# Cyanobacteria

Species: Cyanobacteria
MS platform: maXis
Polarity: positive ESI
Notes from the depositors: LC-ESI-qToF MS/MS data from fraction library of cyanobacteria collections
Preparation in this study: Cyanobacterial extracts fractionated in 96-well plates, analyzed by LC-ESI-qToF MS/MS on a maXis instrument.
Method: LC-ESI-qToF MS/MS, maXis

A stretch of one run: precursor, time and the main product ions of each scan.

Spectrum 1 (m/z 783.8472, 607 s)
281.1773 5%, 301.1452 16%, 302.1444 4%, 393.2976 100%, 394.3008 41%, 395.3017 13%, 413.2644 69%, 414.2681 20%, 415.2721 6%, 430.9048 5%

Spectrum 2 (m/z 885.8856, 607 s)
413.2665 40%, 414.2701 13%, 494.5646 12%, 495.2993 100%, 495.5706 7%, 496.3051 30%, 497.3125 4%

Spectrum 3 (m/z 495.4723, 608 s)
122.0986 43%, 128.8745 38%, 226.9511 100%, 408.0169 47%, 413.2693 60%, 414.2718 65%, 415.2628 42%, 471.6598 47%, 471.7929 37%, 492.5515 76%

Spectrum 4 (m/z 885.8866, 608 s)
301.1367 5%, 413.2666 48%, 414.2690 11%, 494.5614 12%, 495.2993 100%, 495.5656 4%, 496.3040 28%, 497.3081 11%

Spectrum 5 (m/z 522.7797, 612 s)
253.8811 50%, 270.3205 91%, 303.0721 48%, 388.8512 53%, 451.3698 100%, 452.3831 63%, 519.3467 52%, 519.8137 49%, 520.2603 75%, 520.5735 71%

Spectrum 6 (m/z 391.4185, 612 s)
123.1141 30%, 136.1162 24%, 149.0221 100%, 150.0315 64%, 184.8892 28%, 226.1142 29%, 263.1786 30%, 280.1596 24%, 389.1675 37%, 389.2631 40%

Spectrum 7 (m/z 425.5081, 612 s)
135.0041 70%, 149.0217 59%, 202.1275 61%, 305.1611 61%, 325.3290 59%, 360.3189 100%, 397.2596 63%, 411.1131 66%, 423.2107 94%, 423.3636 80%

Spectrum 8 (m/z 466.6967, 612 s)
179.0776 54%, 217.1064 75%, 226.9588 100%, 258.2851 68%, 347.1722 53%, 350.8899 60%, 427.2417 66%, 463.1795 59%, 463.7762 53%, 464.0150 51%

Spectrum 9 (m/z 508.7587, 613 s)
165.0609 67%, 184.1189 63%, 226.9568 67%, 227.1298 71%, 256.2616 83%, 306.8994 100%, 441.2847 70%, 471.1021 78%, 479.2479 78%, 494.7090 61%

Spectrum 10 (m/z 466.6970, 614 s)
158.9621 100%, 215.1202 62%, 353.8034 62%, 381.1221 69%, 427.2829 58%, 447.2338 63%, 463.2771 62%, 464.2787 96%, 464.3047 93%, 464.7870 67%

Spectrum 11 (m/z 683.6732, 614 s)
158.9621 44%, 226.9465 100%, 252.8771 84%, 282.1216 44%, 284.3285 50%, 311.2958 46%, 321.2147 46%, 332.9064 53%, 393.2205 54%, 649.0952 59%

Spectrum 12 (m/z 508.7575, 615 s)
285.3160 81%, 294.2893 65%, 327.2081 100%, 348.7948 70%, 395.2121 70%, 441.2867 71%, 453.7825 92%, 465.8132 73%, 471.7974 75%, 505.3127 92%

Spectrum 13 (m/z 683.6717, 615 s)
338.2945 65%, 388.2843 68%, 523.6505 63%, 546.8381 75%, 595.5115 64%, 619.4693 72%, 664.5532 63%, 680.4583 89%, 680.8569 63%, 681.4847 100%

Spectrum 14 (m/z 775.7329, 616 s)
162.0480 35%, 226.9541 67%, 430.9094 37%, 431.9235 48%, 655.5124 100%, 656.5190 43%, 771.4858 59%, 772.4880 70%, 772.5406 37%, 773.4520 49%

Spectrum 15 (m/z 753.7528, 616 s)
209.0782 30%, 226.9502 69%, 423.3889 28%, 673.5276 100%, 673.6642 27%, 674.5295 52%, 675.5230 28%, 675.5714 27%, 685.4601 30%, 709.5101 26%

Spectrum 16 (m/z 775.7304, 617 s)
158.9662 37%, 159.9876 28%, 226.9538 84%, 452.4746 28%, 522.5973 34%, 655.5067 100%, 656.5188 36%, 708.4854 31%, 772.4871 60%, 773.4930 44%

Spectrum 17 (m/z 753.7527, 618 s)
262.8855 41%, 271.0887 37%, 298.1459 32%, 404.9078 42%, 447.3229 36%, 616.4177 41%, 673.3532 41%, 673.5244 100%, 674.5290 75%, 731.4170 38%

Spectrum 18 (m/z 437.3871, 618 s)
239.1552 87%, 252.8744 82%, 256.2970 79%, 299.0227 58%, 346.7874 66%, 371.1927 60%, 434.4583 71%, 435.2177 60%, 435.3048 61%, 435.7450 100%

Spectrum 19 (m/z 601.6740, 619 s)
121.0981 31%, 156.0853 34%, 226.9512 67%, 269.1886 39%, 280.0771 33%, 478.2650 32%, 490.8008 33%, 599.3237 41%, 599.4092 100%, 599.8289 38%

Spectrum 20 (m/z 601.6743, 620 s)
149.0901 39%, 176.0685 36%, 226.9518 61%, 288.9209 40%, 362.9291 100%, 458.2688 39%, 593.3680 38%, 598.3933 47%, 599.3970 80%, 599.4466 48%

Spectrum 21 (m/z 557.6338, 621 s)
108.0839 100%, 226.9474 92%, 270.9807 76%, 280.0797 100%, 283.2631 65%, 291.2018 60%, 311.9289 68%, 353.0598 61%, 480.3605 72%, 483.2783 67%

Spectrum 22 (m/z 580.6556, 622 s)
226.9574 69%, 242.9303 67%, 282.3178 100%, 298.9194 70%, 359.1350 66%, 389.8584 61%, 446.9609 64%, 462.2724 81%, 492.5300 66%, 566.4290 61%

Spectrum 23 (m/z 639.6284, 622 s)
90.9826 58%, 265.9659 65%, 380.2878 63%, 385.2326 57%, 459.2272 69%, 548.6173 77%, 569.3241 75%, 570.3192 100%, 631.9532 57%, 637.3790 79%

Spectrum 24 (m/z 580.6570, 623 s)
155.0279 52%, 172.1143 58%, 226.9525 54%, 307.8896 66%, 355.2878 52%, 447.9121 50%, 523.6327 58%, 532.4625 77%, 541.3836 100%, 578.4841 54%

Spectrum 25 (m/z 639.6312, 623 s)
147.0054 51%, 158.9724 59%, 226.9496 100%, 284.2652 50%, 333.9498 50%, 363.9250 48%, 485.3624 50%, 569.1747 56%, 624.5170 52%, 636.4112 55%

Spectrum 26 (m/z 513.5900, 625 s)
226.9507 100%, 262.2246 51%, 273.0976 48%, 406.2505 56%, 447.1127 51%, 485.3802 68%, 510.5693 51%, 511.3573 61%, 511.4902 49%, 511.5726 76%

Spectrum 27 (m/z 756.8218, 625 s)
138.0877 75%, 158.9619 99%, 318.2336 73%, 383.2079 89%, 432.9252 70%, 566.8960 100%, 673.5121 82%, 742.5184 69%, 753.5053 72%, 754.5344 87%

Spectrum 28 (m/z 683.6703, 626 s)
150.0612 26%, 163.0630 27%, 197.0818 27%, 199.0982 26%, 352.8581 26%, 430.9404 30%, 580.4583 31%, 614.4438 35%, 680.5077 32%, 681.4102 100%

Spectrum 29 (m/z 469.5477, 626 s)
129.9858 50%, 200.9464 40%, 265.9622 58%, 286.0390 51%, 352.1967 44%, 403.8199 42%, 427.2802 54%, 428.2863 77%, 466.5343 100%, 467.5372 68%

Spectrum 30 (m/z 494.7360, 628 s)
121.0653 31%, 158.9681 57%, 226.9495 87%, 270.2738 39%, 271.0726 29%, 325.0861 26%, 362.9272 89%, 395.1971 27%, 489.8129 30%, 492.5493 100%

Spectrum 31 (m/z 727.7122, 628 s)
106.0927 51%, 182.9118 47%, 210.0666 49%, 226.9548 100%, 233.0860 60%, 309.2323 46%, 355.0670 47%, 389.0815 47%, 441.3170 51%, 481.5609 46%

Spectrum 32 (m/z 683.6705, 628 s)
344.1877 93%, 353.2732 48%, 355.0895 44%, 388.8460 67%, 405.1294 43%, 509.3521 51%, 613.3470 100%, 613.4378 57%, 681.4108 51%, 681.6219 54%

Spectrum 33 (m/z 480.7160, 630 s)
224.1026 48%, 226.9505 49%, 238.9092 52%, 254.1419 51%, 363.2728 54%, 364.9322 61%, 441.2968 100%, 442.2997 66%, 467.7874 50%, 479.2004 49%

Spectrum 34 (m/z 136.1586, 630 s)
107.0752 38%, 117.9610 23%, 120.0831 36%, 121.0302 22%, 121.0885 100%, 122.0968 19%

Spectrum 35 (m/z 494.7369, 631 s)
158.9667 77%, 226.9505 100%, 425.2010 28%, 426.7946 35%, 430.9098 37%, 455.1686 28%, 459.7866 34%, 491.3080 28%, 492.5495 83%, 492.7975 36%

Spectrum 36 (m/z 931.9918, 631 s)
162.0836 34%, 226.9534 100%, 317.2370 40%, 430.9202 59%, 480.5492 72%, 522.5982 56%, 523.6194 35%, 549.8678 40%, 591.8857 36%, 826.8022 36%

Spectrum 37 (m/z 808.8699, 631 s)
200.9512 59%, 226.9498 100%, 227.9570 35%, 230.0758 44%, 388.2457 34%, 395.8935 34%, 628.5021 39%, 651.4005 36%, 685.2838 37%, 795.5698 42%

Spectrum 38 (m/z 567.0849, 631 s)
158.9619 80%, 193.0463 24%, 226.9512 73%, 227.9618 27%, 265.9694 21%, 294.9416 29%, 362.9225 100%, 430.9129 30%, 431.9240 20%, 463.2535 28%

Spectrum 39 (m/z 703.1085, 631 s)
100.0766 10%, 226.9497 100%, 362.9260 10%, 403.8957 10%, 430.9148 53%, 431.9187 11%, 498.8971 10%, 508.3329 13%, 566.8848 26%, 701.5200 15%

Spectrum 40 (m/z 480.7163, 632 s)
242.2859 100%, 245.9484 31%, 260.8891 40%, 272.2794 34%, 274.2795 35%, 404.2877 32%, 441.2949 60%, 442.2924 46%, 447.2853 35%, 478.2826 40%

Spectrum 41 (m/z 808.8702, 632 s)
158.9613 100%, 226.9481 70%, 323.2264 50%, 401.2765 53%, 471.3706 52%, 572.0461 51%, 671.2878 53%, 673.8857 71%, 792.5473 53%, 806.5853 67%

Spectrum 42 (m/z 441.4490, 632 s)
175.0139 60%, 218.9904 54%, 226.9534 100%, 254.9927 65%, 275.1027 55%, 306.8885 73%, 371.1661 90%, 437.2045 54%, 438.2429 93%, 439.3684 67%

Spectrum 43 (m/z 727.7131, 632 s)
226.9500 64%, 443.1999 62%, 522.4362 67%, 522.6181 53%, 592.8274 54%, 685.4320 69%, 724.5409 100%, 725.4097 76%, 725.5289 53%, 725.5875 75%

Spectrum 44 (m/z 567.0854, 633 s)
158.9629 54%, 226.9491 100%, 242.1187 24%, 294.9380 46%, 362.9255 66%, 430.9132 41%, 547.3323 29%, 564.2968 58%, 564.5652 26%, 565.3704 28%

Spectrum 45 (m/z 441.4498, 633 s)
151.8878 79%, 226.9507 96%, 238.9042 66%, 313.0760 68%, 315.1603 65%, 316.1690 79%, 365.0390 66%, 438.2337 100%, 439.2389 74%, 439.5174 66%

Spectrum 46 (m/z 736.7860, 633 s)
181.0463 30%, 198.1925 27%, 210.0754 27%, 226.9496 100%, 256.8266 29%, 305.2422 26%, 362.9255 49%, 430.9128 37%, 572.5371 36%, 667.5284 30%

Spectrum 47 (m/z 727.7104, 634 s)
131.0730 43%, 156.1054 42%, 189.1295 46%, 226.9476 100%, 396.9359 46%, 413.0940 42%, 503.3254 50%, 515.2255 43%, 657.3808 47%, 725.5344 70%

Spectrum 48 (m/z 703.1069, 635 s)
135.0050 14%, 158.9638 40%, 226.9509 88%, 294.9432 24%, 362.3267 22%, 362.9264 25%, 430.8345 12%, 430.9126 100%, 461.0950 11%, 498.9008 30%

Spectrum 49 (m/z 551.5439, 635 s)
199.0930 56%, 288.1548 63%, 298.3432 56%, 308.1041 55%, 352.3175 60%, 465.2510 60%, 481.2536 67%, 506.5642 61%, 549.3315 100%, 549.4393 65%

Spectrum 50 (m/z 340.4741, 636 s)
131.0713 79%, 135.0019 77%, 158.1589 56%, 177.1165 77%, 190.9050 77%, 202.1092 76%, 208.1196 63%, 282.7557 72%, 285.1902 65%, 338.3362 100%

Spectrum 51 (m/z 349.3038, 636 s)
149.0326 100%, 236.9215 91%, 293.3124 91%, 347.1339 65%, 347.1761 91%, 347.2713 96%

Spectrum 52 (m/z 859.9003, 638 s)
226.9484 4%, 441.2983 100%, 442.2989 27%, 443.3060 10%

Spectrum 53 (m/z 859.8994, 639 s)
315.1561 5%, 441.2969 100%, 442.3004 27%, 443.3016 9%

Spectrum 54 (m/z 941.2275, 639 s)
226.9515 13%, 307.0785 6%, 322.8670 5%, 362.9210 10%, 473.8001 5%, 522.5950 100%, 523.6005 31%, 523.6678 5%, 524.6025 13%, 592.8222 6%

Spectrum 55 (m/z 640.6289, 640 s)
129.9823 78%, 177.1113 85%, 272.1529 86%, 283.2592 85%, 301.9670 76%, 323.2605 81%, 352.1948 100%, 362.9298 78%, 438.8562 86%, 606.3792 83%

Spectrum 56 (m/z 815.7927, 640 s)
150.1231 67%, 185.8880 62%, 226.9476 99%, 296.8747 59%, 362.9231 96%, 668.4373 67%, 745.8295 72%, 777.0139 65%, 811.3571 62%, 813.5069 100%

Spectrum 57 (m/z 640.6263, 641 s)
88.9937 100%, 149.0960 83%, 165.0112 90%, 271.1464 80%, 283.2657 95%, 306.2321 82%, 540.2548 92%, 614.4772 82%, 637.3268 77%, 637.4121 93%

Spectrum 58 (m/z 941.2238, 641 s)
226.9499 25%, 320.8669 7%, 362.9214 11%, 456.8586 8%, 498.9021 7%, 522.5945 100%, 523.5982 48%, 524.6038 11%, 566.8929 10%, 741.9001 8%

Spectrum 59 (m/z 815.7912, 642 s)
150.1305 64%, 158.9692 85%, 226.9523 100%, 271.0315 72%, 339.1544 59%, 375.2359 67%, 399.2108 79%, 400.2516 59%, 484.8622 64%, 489.3683 60%

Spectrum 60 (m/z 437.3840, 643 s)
148.0020 46%, 214.9089 47%, 239.1444 48%, 242.2763 51%, 299.0797 51%, 300.9626 54%, 369.2998 58%, 371.1606 58%, 381.7236 53%, 435.2101 100%

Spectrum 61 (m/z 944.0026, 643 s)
226.9531 17%, 265.9603 12%, 294.9386 12%, 362.9250 20%, 522.5958 100%, 523.5992 51%, 524.6033 19%, 939.5965 19%, 940.5898 43%, 941.5955 10%

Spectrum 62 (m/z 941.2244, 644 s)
158.9625 8%, 226.9512 11%, 265.9611 8%, 325.0877 7%, 430.9110 8%, 522.5948 100%, 523.5978 24%, 524.6036 8%, 661.4069 7%, 939.5920 98%

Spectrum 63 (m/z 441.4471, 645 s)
226.9491 15%, 271.1523 11%, 306.8936 18%, 371.1710 10%, 438.5019 92%, 439.1991 10%, 439.2433 17%, 439.3334 11%, 439.3759 31%, 439.5055 100%

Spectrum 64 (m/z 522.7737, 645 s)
149.0937 32%, 184.8869 65%, 270.3142 100%, 314.1246 33%, 320.8612 34%, 388.8461 45%, 421.2048 29%, 441.2930 33%, 455.2995 41%, 520.5724 86%

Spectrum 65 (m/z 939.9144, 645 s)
219.1718 12%, 226.9502 29%, 494.5624 18%, 498.9018 12%, 522.5963 100%, 523.6020 60%, 524.6017 20%, 528.2874 13%, 593.7943 11%, 663.4024 16%

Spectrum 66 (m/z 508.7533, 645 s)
143.0645 17%, 231.1171 19%, 236.2397 28%, 256.2956 23%, 306.8921 19%, 374.8739 29%, 441.2969 100%, 442.3130 41%, 494.4432 18%, 506.5615 38%

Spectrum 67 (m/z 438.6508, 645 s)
189.0131 100%, 214.2534 74%, 218.9244 90%, 222.2166 83%, 222.9470 83%, 326.1872 81%, 393.3271 79%, 401.2477 78%, 408.2656 74%, 424.4455 95%

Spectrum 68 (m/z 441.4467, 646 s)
163.1917 6%, 245.0717 6%, 315.1624 8%, 406.7162 6%, 438.2445 10%, 438.5025 100%, 439.2399 9%, 439.3064 8%, 439.3809 18%, 439.5087 61%

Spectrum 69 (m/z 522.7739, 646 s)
108.0767 29%, 184.8843 30%, 185.8914 28%, 270.3163 100%, 271.3234 66%, 388.8341 29%, 469.0023 29%, 490.2859 32%, 520.4558 51%, 520.5763 52%

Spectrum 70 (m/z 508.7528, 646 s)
239.1547 39%, 239.9617 36%, 284.2985 57%, 438.2458 39%, 440.3729 39%, 441.3009 100%, 475.4801 41%, 492.5312 39%, 506.3485 39%, 506.5658 87%

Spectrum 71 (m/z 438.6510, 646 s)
99.0471 82%, 149.0261 80%, 179.1119 89%, 242.2822 93%, 300.9596 82%, 315.1773 84%, 337.9985 91%, 418.2706 91%, 421.3489 89%, 436.2015 100%

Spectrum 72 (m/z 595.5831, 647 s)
173.0809 57%, 226.9447 93%, 238.9363 61%, 252.8733 74%, 265.9721 64%, 277.2233 63%, 320.8701 66%, 441.3087 71%, 456.8391 100%, 470.2443 55%

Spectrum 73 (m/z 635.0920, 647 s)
149.0212 23%, 158.9623 39%, 226.9498 100%, 227.9574 41%, 252.8898 29%, 362.9229 73%, 430.9142 73%, 498.8925 33%, 632.4758 23%, 633.4676 58%

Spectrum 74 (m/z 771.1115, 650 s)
158.9644 27%, 226.9493 100%, 362.9251 24%, 430.9122 43%, 431.9174 15%, 469.9149 15%, 498.9004 47%, 566.8901 28%, 588.5305 16%, 634.8757 25%

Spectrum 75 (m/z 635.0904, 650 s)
158.9631 89%, 226.9504 100%, 289.2687 28%, 362.9270 62%, 430.9137 62%, 498.9025 31%, 569.3115 40%, 633.3541 35%, 633.4227 67%, 633.4681 29%

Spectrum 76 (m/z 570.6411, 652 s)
226.9509 100%, 227.9587 51%, 362.9290 49%, 430.9070 60%, 515.4419 48%, 519.3572 46%, 536.3226 48%, 561.3456 47%, 567.3953 81%, 567.6526 49%

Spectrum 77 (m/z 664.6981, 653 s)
158.9637 5%, 226.9510 8%, 353.2238 4%, 362.9290 4%, 430.9146 6%, 436.2648 100%, 437.2694 33%, 438.2671 6%, 662.4368 5%, 662.5225 4%

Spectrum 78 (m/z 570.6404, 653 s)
200.9549 47%, 226.9511 100%, 232.9303 69%, 244.1442 59%, 265.9560 70%, 363.9330 45%, 364.9207 58%, 430.9174 50%, 506.5540 45%, 533.3089 52%

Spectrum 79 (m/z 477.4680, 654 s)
141.1245 67%, 226.9528 67%, 242.2853 71%, 313.1070 58%, 354.1860 64%, 415.2401 64%, 441.7686 63%, 459.2848 100%, 474.3494 83%, 475.3610 60%

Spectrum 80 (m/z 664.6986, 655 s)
226.9514 5%, 436.2685 100%, 437.2711 25%

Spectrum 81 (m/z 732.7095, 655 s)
208.0577 15%, 418.2482 16%, 430.9257 15%, 436.2669 100%, 437.2704 36%, 664.4758 72%, 665.4782 23%, 728.4747 13%, 729.4611 20%, 730.5407 13%

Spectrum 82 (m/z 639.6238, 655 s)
126.0559 28%, 138.0551 32%, 168.0643 35%, 186.0734 14%, 226.9500 20%, 283.2594 18%, 396.2733 38%, 414.2838 100%, 415.2885 20%, 569.3011 13%

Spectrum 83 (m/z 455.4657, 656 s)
175.0211 55%, 184.8854 58%, 253.0672 55%, 282.1186 59%, 353.2918 65%, 385.2992 65%, 411.3002 65%, 413.2684 77%, 414.1827 54%, 453.2587 100%

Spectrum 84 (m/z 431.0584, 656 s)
149.0208 20%, 158.9646 13%, 217.1005 9%, 226.9510 100%, 227.9477 13%, 362.9318 17%, 371.2239 10%, 428.2517 10%, 429.2694 11%, 429.3167 31%

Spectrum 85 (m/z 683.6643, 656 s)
215.0822 60%, 219.1755 64%, 226.9490 86%, 271.1508 64%, 414.2875 57%, 442.7566 56%, 557.3417 56%, 575.4413 59%, 624.5392 57%, 680.5102 100%

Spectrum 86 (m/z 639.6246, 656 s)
138.1313 15%, 168.0676 54%, 219.1401 14%, 226.9509 18%, 230.1176 14%, 283.2731 18%, 329.2539 14%, 414.2839 100%, 418.9589 14%, 569.3073 27%

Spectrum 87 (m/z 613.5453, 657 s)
175.0843 58%, 243.9439 76%, 256.9631 50%, 303.0623 50%, 339.0678 65%, 407.9816 55%, 424.3731 55%, 441.2975 100%, 505.4442 56%, 611.3623 82%

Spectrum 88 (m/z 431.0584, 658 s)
127.1481 8%, 149.0221 25%, 158.9647 23%, 184.8916 17%, 226.9509 100%, 227.9570 11%, 362.9250 9%, 367.1935 6%, 415.2546 9%, 429.3061 15%

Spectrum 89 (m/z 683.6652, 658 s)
341.2659 45%, 348.2008 45%, 430.9138 63%, 579.4193 52%, 613.3319 70%, 613.3636 100%, 628.4688 47%, 664.9098 49%, 680.4579 58%, 681.5216 51%

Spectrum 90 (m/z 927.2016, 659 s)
226.9502 14%, 249.9929 6%, 430.9117 6%, 494.5656 100%, 495.5669 40%, 496.5771 12%, 508.5795 7%, 509.5996 9%, 651.1119 5%, 846.0601 4%

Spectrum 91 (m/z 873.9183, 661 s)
129.9902 17%, 226.9495 43%, 362.9292 17%, 390.2038 21%, 438.5031 100%, 439.5045 47%, 441.2978 63%, 442.2949 16%, 454.5017 31%, 455.3137 70%

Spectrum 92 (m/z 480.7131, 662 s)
127.1510 22%, 150.0257 23%, 209.0397 23%, 265.9552 37%, 433.3345 29%, 441.2953 100%, 442.2943 44%, 463.2613 24%, 474.8152 26%, 478.3034 27%

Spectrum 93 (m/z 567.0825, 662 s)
158.9634 87%, 226.9512 73%, 294.9382 27%, 300.9760 24%, 310.3236 23%, 362.9294 100%, 430.9101 39%, 520.5875 28%, 564.3502 31%, 565.3504 35%

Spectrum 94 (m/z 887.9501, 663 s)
108.0433 10%, 226.9508 49%, 265.9649 11%, 455.2358 12%, 455.3134 100%, 456.3153 23%, 457.3228 14%, 494.5684 12%, 775.5370 13%, 821.6154 11%

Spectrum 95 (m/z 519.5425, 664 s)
158.9686 53%, 264.2670 31%, 268.3042 35%, 270.3146 78%, 323.8946 30%, 407.2420 44%, 441.3015 67%, 455.3157 53%, 516.3195 38%, 517.3752 100%

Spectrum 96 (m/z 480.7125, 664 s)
241.9966 17%, 289.8708 14%, 297.3105 15%, 348.9836 16%, 359.2776 15%, 433.3282 23%, 435.3835 15%, 441.3004 100%, 442.2999 47%, 477.5289 26%

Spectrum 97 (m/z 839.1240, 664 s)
226.9505 100%, 294.9355 13%, 403.2430 12%, 419.3118 10%, 430.9125 29%, 494.5544 10%, 566.8903 21%, 681.9537 9%, 702.8687 23%, 771.4775 13%

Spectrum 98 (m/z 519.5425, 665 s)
129.9871 45%, 233.1878 78%, 270.3136 100%, 368.1196 47%, 377.1619 52%, 407.2385 53%, 503.3217 63%, 517.2363 91%, 517.3651 50%, 517.4601 61%

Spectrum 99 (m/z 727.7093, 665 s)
226.9471 59%, 252.0258 53%, 252.8793 58%, 320.8646 73%, 354.9081 47%, 455.2992 63%, 686.4364 100%, 725.4567 48%, 725.5721 68%, 725.6107 53%

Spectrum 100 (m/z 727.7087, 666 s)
129.9871 76%, 148.1136 68%, 184.9046 83%, 271.3137 72%, 378.1481 68%, 456.8346 80%, 685.4319 96%, 725.4552 100%, 725.5076 92%, 725.7830 72%
